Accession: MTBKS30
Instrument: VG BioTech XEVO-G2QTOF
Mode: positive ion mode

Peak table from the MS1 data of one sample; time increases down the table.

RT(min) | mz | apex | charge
8.80 | 195.995 | 1.1e2 | -
8.80 | 281.248 | 2.9e2 | -
8.80 | 199.168 | 1.1e2 | -
8.80 | 182.963 | 1.0e2 | -
8.81 | 297.251 | 1.3e2 | -
8.81 | 131.534 | 1.4e2 | -
8.81 | 140.995 | 1.7e2 | -
8.81 | 186.978 | 1.5e2 | -
8.81 | 284.910 | 1.5e2 | -
8.82 | 149.935 | 1.4e2 | -
8.82 | 114.018 | 1.1e2 | -
8.82 | 128.104 | 1.0e2 | -
8.83 | 190.954 | 1.3e2 | -
8.83 | 102.036 | 1.2e2 | -
8.83 | 142.123 | 2.1e2 | -
8.83 | 91.502 | 2.0e2 | -
8.83 | 102.033 | 1.8e2 | -
8.83 | 130.964 | 1.2e2 | -
8.83 | 153.136 | 1.1e2 | -
8.83 | 141.984 | 1.8e2 | -
8.84 | 188.960 | 1.7e2 | -
8.84 | 147.930 | 1.6e2 | -
8.85 | 163.039 | 3.1e2 | -
8.85 | 186.983 | 2.0e2 | -
8.85 | 171.151 | 1.1e2 | -
8.85 | 297.242 | 2.4e2 | -
8.85 | 156.987 | 1.7e2 | -
8.85 | 355.109 | 1.1e2 | -
8.85 | 190.957 | 1.9e2 | -
8.86 | 158.961 | 3.2e2 | -
8.87 | 156.991 | 1.7e2 | -
8.87 | 131.531 | 1.2e2 | -
8.87 | 113.017 | 2.9e2 | -
8.87 | 158.958 | 2.2e2 | -
8.87 | 94.045 | 1.4e2 | -
8.88 | 149.931 | 1.6e2 | -
8.88 | 449.112 | 1.4e2 | -
8.89 | 110.020 | 2.7e2 | -
8.89 | 141.980 | 1.4e2 | -
8.90 | 147.932 | 1.1e2 | -
8.90 | 188.961 | 2.4e2 | -
8.91 | 186.980 | 2.6e2 | -
8.91 | 139.992 | 1.1e2 | -
8.91 | 91.503 | 2.1e2 | -
8.91 | 176.091 | 1.4e2 | -
8.91 | 148.061 | 1.8e2 | -
8.92 | 279.233 | 2.6e2 | -
8.92 | 251.141 | 1.8e2 | -
8.92 | 171.147 | 1.3e2 | -
8.92 | 213.187 | 1.2e2 | -
8.92 | 148.057 | 1.5e2 | -
8.93 | 281.250 | 1.7e2 | -
8.93 | 295.228 | 1.3e2 | -
8.93 | 355.101 | 1.1e2 | -
8.93 | 131.533 | 2.7e2 | -
8.93 | 113.013 | 1.6e2 | -
8.93 | 102.032 | 1.5e2 | -
8.94 | 449.113 | 1.6e2 | -
8.94 | 182.964 | 1.3e2 | -
8.94 | 224.170 | 1.2e2 | -
8.94 | 99.512 | 1.0e2 | -
8.97 | 113.020 | 1.8e2 | -
8.97 | 94.545 | 1.4e2 | -
8.97 | 91.008 | 1.2e2 | -
8.97 | 297.243 | 2.3e2 | -
8.97 | 147.930 | 2.2e2 | -
8.97 | 342.299 | 1.3e2 | -
8.98 | 224.160 | 1.3e2 | -
8.99 | 140.993 | 1.4e2 | -
8.99 | 355.110 | 1.3e2 | -
8.99 | 186.953 | 1.3e2 | -
8.99 | 153.128 | 1.1e2 | -
8.99 | 101.071 | 1.0e2 | -
9.00 | 188.958 | 2.0e2 | -
9.00 | 227.200 | 1.2e2 | -
9.00 | 114.017 | 1.1e2 | -
9.00 | 163.038 | 2.6e2 | -
9.00 | 140.997 | 2.0e2 | -
9.00 | 102.034 | 1.6e2 | -
9.00 | 223.985 | 1.4e2 | -
9.00 | 165.983 | 1.2e2 | -
9.01 | 130.047 | 2.0e2 | -
9.01 | 147.929 | 1.9e2 | -
9.01 | 176.092 | 1.9e2 | -
9.01 | 190.956 | 1.7e2 | -
9.01 | 251.135 | 1.6e2 | -
9.01 | 141.981 | 1.6e2 | -
9.02 | 279.233 | 3.0e2 | -
9.02 | 241.210 | 1.1e2 | -
9.03 | 169.982 | 1.0e2 | -
9.03 | 130.051 | 2.0e2 | -
9.03 | 241.220 | 1.4e2 | -
9.03 | 160.982 | 1.1e2 | -
9.03 | 182.959 | 1.7e2 | -
9.03 | 148.059 | 1.3e2 | -
9.03 | 224.990 | 1.1e2 | -
9.04 | 158.959 | 2.4e2 | -
9.04 | 223.988 | 1.5e2 | -
9.05 | 190.961 | 1.3e2 | -
9.05 | 142.122 | 1.9e2 | -
